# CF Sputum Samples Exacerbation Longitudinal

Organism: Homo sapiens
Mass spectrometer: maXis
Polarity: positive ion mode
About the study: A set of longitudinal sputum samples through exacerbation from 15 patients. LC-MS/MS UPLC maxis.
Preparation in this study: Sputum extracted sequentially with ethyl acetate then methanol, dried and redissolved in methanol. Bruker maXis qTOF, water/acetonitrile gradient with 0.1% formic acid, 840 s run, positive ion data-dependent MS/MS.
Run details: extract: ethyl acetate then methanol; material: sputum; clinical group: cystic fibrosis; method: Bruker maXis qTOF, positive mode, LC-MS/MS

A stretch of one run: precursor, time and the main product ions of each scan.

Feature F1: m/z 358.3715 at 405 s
ProductMz	Rel. Int.
102.0958	44
106.0866	29
136.9350	34
187.0704	36
198.9442	27
205.1078	27
218.9140	36
225.8945	36
228.9829	36
230.9325	24
231.9286	23
240.0423	29
251.9181	33
252.9141	25
254.7626	20
258.9025	22
281.9038	25
288.8969	38
290.9030	27
295.1956	35
297.2234	19
297.3450	32
299.8987	37
300.8714	37
306.8976	35
311.9035	33
312.8849	26
314.3440	33
314.8982	23
315.3469	28
320.8807	28
340.3706	41
341.2361	30
341.3648	31
346.1506	24
358.3741	100

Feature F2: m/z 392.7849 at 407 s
ProductMz	Rel. Int.
104.1118	25
109.1006	34
149.0244	100
150.0263	46
151.0348	31
167.0346	32
184.0719	30
218.9582	31
252.9426	24
267.0546	37
285.1779	30
294.9012	30
294.9124	25
302.8908	33
305.6785	30
308.9126	30
313.2081	26
314.3510	27
321.0910	27
321.2101	28
323.2200	26
324.3911	29
326.0743	26
327.9025	36
331.2173	43
331.9041	30
332.1797	37
339.2209	39
341.2288	31
343.9104	27
357.2200	26
359.8730	42
361.2523	29
364.2772	39
372.2477	31
390.2498	33

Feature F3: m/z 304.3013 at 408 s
ProductMz	Rel. Int.
107.9706	39
116.0019	36
131.0060	34
143.9940	28
155.0007	33
160.9261	28
180.9611	36
198.9105	55
200.9535	32
206.8834	41
214.9919	27
215.0561	24
215.8887	42
228.9889	37
240.0361	16
244.9232	43
251.9118	33
252.9457	37
260.9142	36
266.7978	7
268.9149	32
269.9145	31
272.8159	26
272.9244	45
274.8975	32
282.9172	22
304.3056	100

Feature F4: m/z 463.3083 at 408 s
ProductMz	Rel. Int.
104.1077	26
143.0784	30
156.9494	26
171.0634	33
185.0209	25
189.0463	26
197.9713	26
219.0642	29
228.9799	24
248.0007	30
254.9151	32
264.0580	24
271.8831	28
277.0066	25
278.9211	36
292.3134	25
298.9207	35
307.9549	33
317.0101	33
332.2268	31
334.8648	24
337.2005	25
350.0792	32
358.8845	37
367.8908	28
373.0890	27
379.8427	35
383.0182	24
390.3756	27
394.9028	30
404.8879	26
409.1600	28
415.1948	26
433.1957	32
443.1880	24
463.3115	100

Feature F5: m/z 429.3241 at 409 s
ProductMz	Rel. Int.
96.0831	5
156.1476	7
161.9578	6
174.1450	5
190.0190	7
196.9533	6
217.0804	6
225.0070	6
248.9450	7
249.0832	7
250.2656	7
274.1027	6
276.0171	5
296.3080	8
299.8815	6
311.2992	6
312.8849	8
316.8749	6
319.2073	6
324.3310	28
325.3365	8
337.8513	6
338.8848	6
339.2355	8
348.9481	8
352.8737	5
368.8495	6
383.2597	5
385.1829	6
386.1936	5
386.8604	6
387.8513	5
389.9000	6
398.8517	6
414.8032	6
429.3252	100

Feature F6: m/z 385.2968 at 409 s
ProductMz	Rel. Int.
121.0238	12
136.9350	11
143.0356	12
144.9293	9
166.9780	11
180.9585	12
191.0766	12
198.9666	8
206.9246	7
228.9197	9
230.9386	12
232.9299	10
249.9257	11
257.1698	7
260.9110	8
262.9305	9
265.8948	9
272.9211	13
275.8617	9
288.9139	13
290.2855	9
290.9131	8
296.8666	9
300.8922	8
310.9096	9
316.1532	11
316.8622	9
318.8802	9
323.3739	10
324.3341	10
325.3307	9
338.9056	9
345.3846	8
354.4382	9
368.3643	13
385.2950	100

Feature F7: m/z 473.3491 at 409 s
ProductMz	Rel. Int.
107.0853	15
181.9611	19
190.9941	10
203.0523	8
207.1136	7
231.1019	13
272.7830	16
280.8756	19
298.8829	19
301.2720	5
307.9200	10
311.8121	20
312.9025	16
321.2337	11
332.2232	11
333.9048	14
334.8583	15
338.9056	9
343.1948	10
357.0846	17
360.8893	12
367.1812	13
371.8561	12
387.1540	12
387.8670	16
390.0179	16
395.8288	13
404.1995	10
406.1865	12
422.3152	7
434.9727	10
450.8714	12
454.8312	8
471.2929	14
473.3463	100

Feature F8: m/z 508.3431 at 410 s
ProductMz	Rel. Int.
179.0094	50
243.1170	51
245.0042	47
257.2560	49
262.8627	58
275.1449	37
307.8641	39
309.9068	34
315.1596	34
320.1965	78
342.8004	54
344.8780	43
351.9510	48
367.3299	40
369.2242	37
370.8946	62
379.1661	56
381.1626	40
388.8884	63
392.2456	44
394.0056	44
397.1755	49
399.9813	34
404.8479	34
405.1924	34
410.8606	38
414.7829	36
415.8496	44
429.8658	54
434.1905	38
438.8497	39
449.7944	38
461.1474	55
466.8490	58
493.2932	42
508.3413	100

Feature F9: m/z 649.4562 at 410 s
ProductMz	Rel. Int.
104.1036	28
105.1133	26
184.0762	29
279.0574	24
283.0009	28
297.8688	17
337.2078	19
414.9775	18
425.8316	21
448.9085	26
456.8495	22
473.8022	20
499.7945	26
502.8023	22
503.1102	28
512.8572	22
523.4578	14
524.3141	25
525.7780	30
526.1111	24
526.2755	20
532.8245	30
564.1426	18
567.6365	14
571.1650	15
587.1470	19
593.8110	39
599.7668	18
604.2445	26
605.2429	18
612.7769	18
615.7215	38
625.3939	14
630.2458	21
647.3577	29
649.4603	100

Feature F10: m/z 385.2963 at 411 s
ProductMz	Rel. Int.
161.8894	24
162.9420	16
183.9315	22
219.0642	29
221.9011	16
224.8966	39
228.9076	17
243.1387	17
244.8734	31
259.0947	18
266.8693	25
267.1634	20
270.8799	29
272.8882	23
277.0960	23
282.0609	22
285.1846	28
292.9091	33
294.8982	24
296.2018	20
298.9345	17
301.8388	17
311.3765	28
316.8436	20
318.8874	27
321.1945	17
322.8909	21
324.3265	22
325.3165	17
329.3890	22
340.0130	29
346.8619	17
346.8878	24
350.6752	18
354.8804	18
385.3011	100

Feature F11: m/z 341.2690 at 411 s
ProductMz	Rel. Int.
109.1089	55
127.0343	56
140.9298	34
160.1922	5
188.9150	38
188.9642	42
196.9226	30
204.9425	50
218.8934	55
227.9000	52
230.1136	35
236.2126	24
242.9246	48
252.9172	37
254.8806	59
256.8763	39
257.0485	48
259.0787	31
262.9337	33
272.9080	75
275.8882	31
276.8807	41
277.9373	40
279.0042	33
288.9849	59
300.9060	37
301.1822	34
303.1853	30
313.2018	28
341.2673	100

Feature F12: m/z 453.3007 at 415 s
ProductMz	Rel. Int.
115.0351	13
136.1048	14
164.1076	14
166.0894	17
177.1106	18
188.1062	15
240.2366	13
241.9826	11
250.1774	13
252.8761	17
282.9205	15
308.3042	16
310.9482	10
336.8278	12
340.2296	14
342.2405	12
351.3203	13
354.9817	12
369.0904	12
370.8819	21
378.2347	14
383.0455	14
391.2097	12
392.8411	16
405.0241	11
410.2517	15
410.8405	12
413.2677	15
414.8072	11
414.8478	15
425.3266	14
430.2043	16
430.3281	11
446.8489	12
450.7911	17
453.2985	100
